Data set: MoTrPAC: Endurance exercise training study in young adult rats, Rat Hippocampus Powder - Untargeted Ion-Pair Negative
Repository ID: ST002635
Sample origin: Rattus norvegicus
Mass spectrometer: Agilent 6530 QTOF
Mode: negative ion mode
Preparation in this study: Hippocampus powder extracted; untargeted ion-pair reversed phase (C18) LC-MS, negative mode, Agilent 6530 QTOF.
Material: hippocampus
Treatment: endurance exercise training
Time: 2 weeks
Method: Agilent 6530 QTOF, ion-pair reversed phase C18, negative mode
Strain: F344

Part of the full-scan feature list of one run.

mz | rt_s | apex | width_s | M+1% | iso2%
740.393 | 595 | 1.5e4 | 8 | 29 | 9
737.418 | 595 | 1.1e4 | 8 | 40 | 12
1149.979 | 595 | 7.8e3 | 8 | 27 | -
974.503 | 595 | 7.0e3 | 21 | - | -
426.022 | 597 | 1.2e5 | 8 | 12 | 3
853.052 | 597 | 8.3e4 | 7 | 27 | 8
796.029 | 597 | 1.1e4 | 7 | 24 | -
448.004 | 597 | 7.1e3 | 9 | - | -
511.000 | 597 | 7.0e3 | 11 | 18 | -
875.033 | 598 | 1.7e4 | 8 | 29 | 9
824.414 | 598 | 1.7e4 | 8 | 43 | 15
660.974 | 598 | 7.4e3 | 6 | - | -
780.034 | 598 | 6.3e3 | 7 | 37 | -
821.439 | 599 | 1.9e4 | 8 | 40 | 10
748.008 | 599 | 1.5e4 | 7 | 23 | -
640.031 | 600 | 7.3e3 | 6 | 19 | -
191.020 | 603 | 8.7e3 | 6 | - | -
781.443 | 605 | 2.1e4 | 7 | 34 | 12
784.419 | 605 | 2.0e4 | 6 | 36 | 12
1018.529 | 605 | 2.0e4 | 11 | 52 | 19
1015.554 | 605 | 1.3e4 | 13 | 48 | 20
868.440 | 607 | 3.4e4 | 7 | 40 | 15
1062.555 | 608 | 4.5e4 | 11 | 53 | 17
1059.580 | 608 | 2.3e4 | 11 | 56 | 19
865.464 | 608 | 2.3e4 | 7 | 45 | 14
828.445 | 612 | 1.9e4 | 8 | 43 | 12
678.985 | 612 | 7.6e3 | 6 | 15 | -
825.470 | 613 | 1.4e4 | 7 | 36 | 15
912.466 | 615 | 2.1e4 | 7 | 45 | 14
909.491 | 615 | 1.4e4 | 7 | 45 | 14
1106.581 | 616 | 5.2e4 | 12 | 53 | 21
1103.606 | 616 | 2.6e4 | 13 | 55 | 24
422.088 | 617 | 2.6e4 | 6 | 16 | 7
146.966 | 619 | 6.6e3 | 17 | - | -
1150.607 | 620 | 7.4e4 | 7 | 50 | 18
1147.632 | 620 | 3.4e4 | 9 | 53 | 20
1194.634 | 620 | 3.2e4 | 16 | 57 | 22
872.471 | 620 | 1.2e4 | 6 | 44 | 13
869.496 | 620 | 8.9e3 | 6 | 35 | 15
956.492 | 621 | 1.2e4 | 5 | 46 | 15
953.518 | 621 | 6.3e3 | 6 | 48 | 17
651.138 | 624 | 5.3e4 | 6 | 25 | 9
325.065 | 624 | 1.6e4 | 6 | 17 | -
999.192 | 624 | 1.3e4 | 5 | 38 | 18
673.121 | 624 | 1.2e4 | 6 | 32 | 10
645.122 | 624 | 7.4e3 | 6 | 30 | -
615.140 | 624 | 7.1e3 | 5 | 27 | -
629.156 | 625 | 2.6e5 | 5 | 27 | 7
607.174 | 625 | 2.3e5 | 5 | 26 | 6
303.084 | 625 | 2.3e5 | 6 | 13 | 2
955.228 | 625 | 7.8e4 | 5 | 37 | 13
977.210 | 625 | 4.5e4 | 5 | 40 | 14
285.073 | 625 | 3.6e4 | 6 | 14 | 3
971.194 | 625 | 6.9e3 | 6 | 49 | 20
1191.658 | 628 | 2.3e4 | 17 | 58 | 24
788.140 | 629 | 1.4e4 | 5 | 29 | -
766.157 | 629 | 6.3e3 | 4 | 22 | -
687.107 | 630 | 1.0e4 | 10 | 30 | -
462.067 | 631 | 3.0e4 | 7 | 14 | 5
925.141 | 631 | 7.9e3 | 5 | 30 | 14
484.049 | 632 | 1.7e4 | 7 | 22 | 7
947.122 | 632 | 6.9e3 | 6 | 42 | 15
691.276 | 633 | 5.2e4 | 6 | 44 | 14
345.135 | 633 | 1.1e4 | 7 | 20 | -
713.258 | 633 | 6.6e3 | 5 | 51 | 24
408.130 | 634 | 2.2e4 | 7 | 21 | 6
146.966 | 637 | 6.8e3 | 12 | - | -
579.027 | 638 | 2.5e4 | 7 | 21 | 6
601.008 | 638 | 6.6e3 | 6 | 21 | -
686.141 | 640 | 1.5e4 | 7 | 34 | 16
784.150 | 643 | 3.1e4 | 7 | 33 | 8
806.132 | 643 | 7.2e3 | 7 | 31 | 11
991.210 | 644 | 9.0e3 | 7 | 42 | 20
663.114 | 649 | 1.4e4 | 6 | 34 | 7
320.063 | 649 | 9.9e3 | 8 | 25 | 5
685.096 | 649 | 6.6e3 | 6 | 24 | 13
849.040 | 651 | 1.1e4 | 7 | 23 | 16
505.989 | 653 | 5.9e4 | 7 | 14 | 4
744.084 | 653 | 2.0e4 | 7 | 30 | 6
1012.984 | 653 | 1.2e4 | 6 | 28 | -
527.970 | 654 | 1.1e4 | 8 | 16 | 5
1034.966 | 654 | 7.8e3 | 7 | 33 | 13
130.944 | 673 | 8.0e3 | 39 | - | -
1124.086 | 675 | 7.0e3 | 9 | 46 | 24
1071.175 | 677 | 6.7e4 | 7 | 45 | 23
1093.156 | 677 | 3.0e4 | 7 | 44 | 21
326.193 | 677 | 2.4e4 | 51 | 16 | -
1115.138 | 677 | 1.3e4 | 8 | 47 | 29
1137.120 | 677 | 7.7e3 | 8 | 48 | 23
124.984 | 678 | 1.7e4 | 39 | - | -
766.106 | 682 | 1.8e5 | 7 | 27 | 10
788.087 | 682 | 5.0e4 | 7 | 29 | 10
810.069 | 682 | 1.5e4 | 7 | 29 | 13
895.047 | 682 | 1.5e4 | 7 | 28 | 13
873.064 | 682 | 1.3e4 | 7 | 32 | 14
1065.001 | 683 | 7.0e3 | 6 | 30 | 21
1149.977 | 683 | 6.5e3 | 6 | 29 | 14
808.118 | 689 | 2.4e4 | 6 | 29 | -
830.100 | 689 | 7.1e3 | 8 | 35 | 17
982.991 | 699 | 1.5e5 | 4 | 20 | 4
980.017 | 699 | 1.3e5 | 4 | 22 | 4
1040.037 | 699 | 8.0e3 | 8 | - | -
955.972 | 699 | 7.8e3 | 4 | - | -
212.979 | 699 | 6.8e3 | 7 | - | -
399.323 | 713 | 8.4e3 | 9 | 34 | -
402.298 | 714 | 9.5e3 | 9 | 30 | 5
473.218 | 808 | 2.3e4 | 7 | 32 | 9
558.328 | 809 | 7.4e3 | 7 | 32 | -
448.174 | 819 | 5.7e3 | 7 | - | -
537.343 | 824 | 6.7e3 | 6 | 31 | -
542.334 | 827 | 3.5e5 | 6 | 31 | 7
539.359 | 827 | 2.9e5 | 6 | 34 | 8
61.989 | 827 | 1.4e5 | 9 | - | -
1019.702 | 827 | 1.6e4 | 6 | 73 | 25
146.966 | 827 | 1.1e4 | 44 | - | -
515.314 | 827 | 7.7e3 | 6 | 23 | 29
621.362 | 827 | 6.3e3 | 7 | 32 | -
59.015 | 837 | 9.8e3 | 13 | - | -
470.261 | 849 | 1.2e4 | 17 | - | -
326.183 | 852 | 1.5e4 | 9 | - | -
146.961 | 852 | 6.9e3 | 9 | - | -
654.395 | 855 | 6.1e3 | 8 | 42 | -
982.962 | 857 | 1.1e4 | 9 | - | -
556.285 | 862 | 8.3e3 | 6 | - | -
265.148 | 863 | 1.9e6 | 6 | - | -
554.288 | 863 | 7.3e4 | 5 | - | -
96.960 | 863 | 1.4e4 | 5 | - | -
297.145 | 867 | 4.5e4 | 6 | 20 | 8
561.343 | 867 | 1.4e4 | 6 | 33 | -
382.121 | 867 | 6.5e3 | 6 | 24 | -
470.250 | 868 | 8.4e3 | 10 | 30 | 11
1197.696 | 873 | 2.2e4 | 10 | 62 | -
1153.670 | 873 | 1.6e4 | 10 | 63 | 25
1109.644 | 873 | 1.2e4 | 9 | 57 | 20
979.995 | 873 | 7.8e3 | 14 | - | -
572.299 | 873 | 6.7e3 | 14 | 40 | -
1156.646 | 875 | 2.4e4 | 9 | 58 | 24
1112.621 | 875 | 1.8e4 | 9 | 53 | 22
1068.596 | 875 | 1.0e4 | 9 | 56 | 23
1065.619 | 875 | 7.2e3 | 9 | 67 | 21
982.970 | 877 | 1.2e4 | 14 | - | -
481.289 | 877 | 7.2e3 | 7 | 29 | -
1024.568 | 877 | 6.4e3 | 9 | 51 | 26
313.164 | 878 | 9.4e3 | 6 | 19 | -
575.373 | 881 | 4.1e4 | 4 | - | -
396.146 | 881 | 2.4e4 | 5 | - | -
199.170 | 881 | 1.9e4 | 5 | 15 | -
501.343 | 881 | 8.2e3 | 3 | - | -
566.101 | 881 | 5.6e3 | 5 | 24 | -
481.258 | 883 | 6.1e3 | 6 | - | -
531.273 | 884 | 1.6e4 | 11 | - | -
643.289 | 884 | 1.4e4 | 7 | 37 | -
619.289 | 885 | 2.3e5 | 8 | 32 | 8
704.267 | 885 | 3.2e4 | 8 | 28 | 10
701.292 | 885 | 1.4e4 | 8 | 45 | 11
789.245 | 885 | 9.5e3 | 8 | 43 | 16
568.268 | 886 | 7.0e4 | 10 | 33 | 8
653.246 | 886 | 1.3e4 | 10 | 35 | -
1138.661 | 886 | 8.4e3 | 7 | 68 | 30
874.221 | 886 | 6.8e3 | 8 | 36 | -
1135.684 | 886 | 6.2e3 | 6 | 53 | 38
1006.582 | 887 | 3.2e4 | 7 | - | -
1003.606 | 887 | 2.6e4 | 7 | 57 | 20
1050.607 | 887 | 2.5e4 | 6 | 57 | -
1047.632 | 887 | 1.7e4 | 7 | 62 | 23
1094.634 | 887 | 1.6e4 | 6 | 56 | 22
1091.658 | 887 | 1.1e4 | 6 | 49 | 25
1008.588 | 887 | 7.1e3 | 9 | 30 | -
675.227 | 887 | 5.8e3 | 10 | 45 | 22
393.261 | 888 | 4.7e4 | 7 | 21 | -
871.527 | 888 | 4.6e4 | 7 | 47 | 15
915.553 | 888 | 4.1e4 | 7 | 60 | 16
962.555 | 888 | 3.8e4 | 6 | 50 | -
959.580 | 888 | 3.7e4 | 6 | 53 | 19
918.529 | 888 | 3.7e4 | 7 | - | -
874.502 | 888 | 3.0e4 | 7 | - | -
555.274 | 888 | 2.6e4 | 10 | 33 | 9
1054.638 | 888 | 7.6e3 | 7 | 50 | 29
61.989 | 889 | 1.4e5 | 24 | - | -
827.501 | 889 | 4.1e4 | 6 | 44 | 15
783.475 | 889 | 3.2e4 | 7 | 48 | 16
963.603 | 889 | 2.2e4 | 5 | 46 | 18
739.448 | 889 | 1.9e4 | 7 | 39 | 14
830.477 | 889 | 1.6e4 | 6 | - | -
966.586 | 889 | 1.6e4 | 7 | 55 | 18
1010.612 | 889 | 1.1e4 | 6 | 62 | 19
786.453 | 889 | 9.0e3 | 6 | - | -
875.556 | 890 | 3.8e4 | 7 | 51 | 17
919.580 | 890 | 3.1e4 | 6 | 47 | 15
878.533 | 890 | 2.2e4 | 7 | 42 | 15
922.560 | 890 | 2.2e4 | 6 | 50 | 15
695.422 | 890 | 9.0e3 | 7 | 45 | 19
410.237 | 890 | 6.4e3 | 6 | 25 | -
325.184 | 891 | 1.4e5 | 12 | 27 | 6
787.505 | 891 | 4.5e4 | 6 | 42 | 11
831.531 | 891 | 4.4e4 | 6 | 45 | 16
293.179 | 891 | 3.0e4 | 5 | 20 | 5
589.389 | 891 | 2.6e4 | 12 | 36 | 10
410.162 | 891 | 1.7e4 | 10 | 25 | 11
834.508 | 891 | 1.6e4 | 6 | 35 | 20
